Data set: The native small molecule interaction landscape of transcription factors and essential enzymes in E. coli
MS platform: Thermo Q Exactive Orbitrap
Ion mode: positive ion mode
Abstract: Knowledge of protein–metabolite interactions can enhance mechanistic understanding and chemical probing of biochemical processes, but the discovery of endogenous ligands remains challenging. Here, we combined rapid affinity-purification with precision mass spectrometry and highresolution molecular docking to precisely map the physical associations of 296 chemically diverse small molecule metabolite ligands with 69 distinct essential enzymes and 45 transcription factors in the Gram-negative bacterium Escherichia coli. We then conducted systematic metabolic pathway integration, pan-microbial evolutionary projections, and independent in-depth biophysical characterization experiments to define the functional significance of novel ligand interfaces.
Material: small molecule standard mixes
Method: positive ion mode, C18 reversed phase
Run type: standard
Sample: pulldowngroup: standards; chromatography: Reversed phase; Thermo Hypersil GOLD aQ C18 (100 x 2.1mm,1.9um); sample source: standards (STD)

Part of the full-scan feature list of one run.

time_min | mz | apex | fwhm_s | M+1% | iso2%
1.61 | 222.969 | 6.0e4 | 6 | - | -
1.61 | 340.905 | 5.9e4 | 8 | - | -
1.61 | 245.040 | 5.5e4 | 6 | - | -
1.61 | 310.943 | 5.0e4 | 6 | - | -
1.61 | 244.976 | 5.0e4 | 7 | - | -
1.61 | 300.983 | 4.6e4 | 7 | - | -
1.61 | 286.014 | 4.4e4 | 6 | - | -
1.61 | 284.969 | 4.1e4 | 4 | - | -
1.61 | 295.999 | 3.9e4 | 5 | - | -
1.61 | 192.979 | 3.8e4 | 7 | - | -
1.61 | 167.034 | 3.2e4 | 7 | - | -
1.61 | 256.996 | 3.1e4 | 6 | - | -
1.61 | 277.019 | 3.1e4 | 4 | - | -
1.61 | 266.959 | 3.1e4 | 4 | - | -
1.61 | 381.908 | 3.0e4 | 4 | - | -
1.61 | 373.952 | 2.8e4 | 4 | - | -
1.63 | 245.186 | 5.6e4 | 4 | - | -
1.65 | 339.066 | 1.6e5 | 4 | - | -
1.65 | 350.009 | 1.5e5 | 4 | - | -
1.65 | 162.055 | 4.3e4 | 4 | - | -
1.65 | 255.035 | 3.9e4 | 9 | - | -
1.67 | 290.951 | 2.8e5 | 5 | - | -
1.67 | 189.034 | 2.3e5 | 4 | - | -
1.67 | 248.941 | 2.1e5 | 5 | - | -
1.67 | 237.024 | 1.9e5 | 5 | - | -
1.67 | 259.998 | 1.8e5 | 4 | - | -
1.67 | 231.018 | 1.7e5 | 4 | - | -
1.67 | 313.022 | 1.6e5 | 4 | - | -
1.67 | 241.988 | 1.5e5 | 4 | - | -
1.67 | 185.012 | 1.4e5 | 4 | - | -
1.67 | 359.923 | 1.4e5 | 4 | - | -
1.67 | 203.023 | 1.3e5 | 4 | - | -
1.67 | 267.011 | 1.2e5 | 5 | - | -
1.67 | 316.954 | 1.1e5 | 5 | - | -
1.67 | 346.915 | 9.8e4 | 5 | - | -
1.67 | 281.027 | 9.6e4 | 4 | - | -
1.67 | 220.996 | 8.6e4 | 4 | - | -
1.67 | 236.961 | 8.3e4 | 4 | - | -
1.67 | 305.986 | 8.1e4 | 4 | - | -
1.67 | 272.941 | 8.1e4 | 4 | - | -
1.67 | 258.993 | 8.0e4 | 5 | - | -
1.67 | 246.019 | 7.6e4 | 5 | - | -
1.67 | 231.045 | 7.0e4 | 4 | - | -
1.67 | 292.006 | 7.0e4 | 5 | - | -
1.67 | 213.006 | 7.0e4 | 5 | - | -
1.67 | 245.016 | 6.5e4 | 4 | - | -
1.67 | 315.017 | 6.4e4 | 4 | - | -
1.67 | 227.983 | 5.8e4 | 5 | - | -
1.67 | 227.971 | 5.8e4 | 4 | - | -
1.67 | 244.946 | 5.6e4 | 4 | - | -
1.67 | 277.032 | 5.6e4 | 4 | - | -
1.67 | 182.974 | 5.6e4 | 4 | - | -
1.67 | 328.904 | 5.4e4 | 5 | - | -
1.67 | 244.995 | 5.2e4 | 4 | - | -
1.67 | 259.991 | 4.9e4 | 4 | - | -
1.67 | 199.018 | 4.6e4 | 4 | - | -
1.67 | 274.014 | 4.4e4 | 5 | - | -
1.67 | 226.984 | 4.3e4 | 4 | - | -
1.67 | 204.980 | 4.2e4 | 7 | - | -
1.67 | 334.964 | 3.9e4 | 4 | - | -
1.67 | 164.047 | 3.5e4 | 4 | - | -
1.67 | 263.026 | 3.3e4 | 5 | - | -
1.67 | 243.032 | 3.3e4 | 4 | - | -
1.67 | 342.921 | 3.0e4 | 5 | - | -
1.67 | 222.991 | 2.9e4 | 4 | - | -
1.67 | 242.996 | 2.7e4 | 4 | - | -
1.69 | 350.085 | 9.7e4 | 4 | - | -
1.69 | 380.046 | 8.2e4 | 4 | - | -
1.69 | 402.031 | 5.7e4 | 4 | - | -
1.69 | 233.937 | 3.1e4 | 4 | - | -
1.70 | 272.074 | 2.8e5 | 7 | - | -
1.70 | 298.004 | 1.7e5 | 7 | - | -
1.70 | 251.999 | 1.3e5 | 7 | - | -
1.70 | 297.033 | 1.3e5 | 7 | - | -
1.70 | 300.069 | 1.2e5 | 7 | - | -
1.70 | 284.025 | 1.2e5 | 7 | - | -
1.70 | 330.013 | 1.1e5 | 7 | - | -
1.70 | 315.044 | 9.3e4 | 7 | - | -
1.70 | 325.028 | 8.7e4 | 5 | - | -
1.70 | 312.020 | 8.1e4 | 4 | - | -
1.70 | 215.926 | 5.9e4 | 5 | - | -
1.70 | 332.041 | 5.8e4 | 5 | - | -
1.70 | 279.994 | 5.4e4 | 5 | - | -
1.70 | 371.999 | 4.2e4 | 5 | - | -
1.70 | 201.947 | 4.2e4 | 5 | - | -
1.70 | 274.070 | 4.1e4 | 5 | - | -
1.70 | 312.002 | 4.0e4 | 5 | - | -
1.70 | 306.049 | 3.7e4 | 5 | - | -
1.70 | 282.032 | 3.6e4 | 5 | - | -
1.70 | 357.984 | 3.5e4 | 5 | - | -
1.70 | 339.044 | 3.5e4 | 5 | - | -
1.70 | 328.047 | 3.4e4 | 5 | - | -
1.70 | 189.996 | 3.1e4 | 4 | - | -
1.70 | 343.021 | 3.0e4 | 5 | - | -
1.70 | 300.052 | 2.9e4 | 5 | - | -
1.72 | 305.022 | 8.0e4 | 4 | - | -
1.72 | 160.076 | 3.9e4 | 4 | - | -
1.72 | 282.058 | 3.6e4 | 4 | - | -
1.72 | 206.095 | 3.4e4 | 4 | - | -
1.72 | 221.092 | 3.1e4 | 4 | - | -
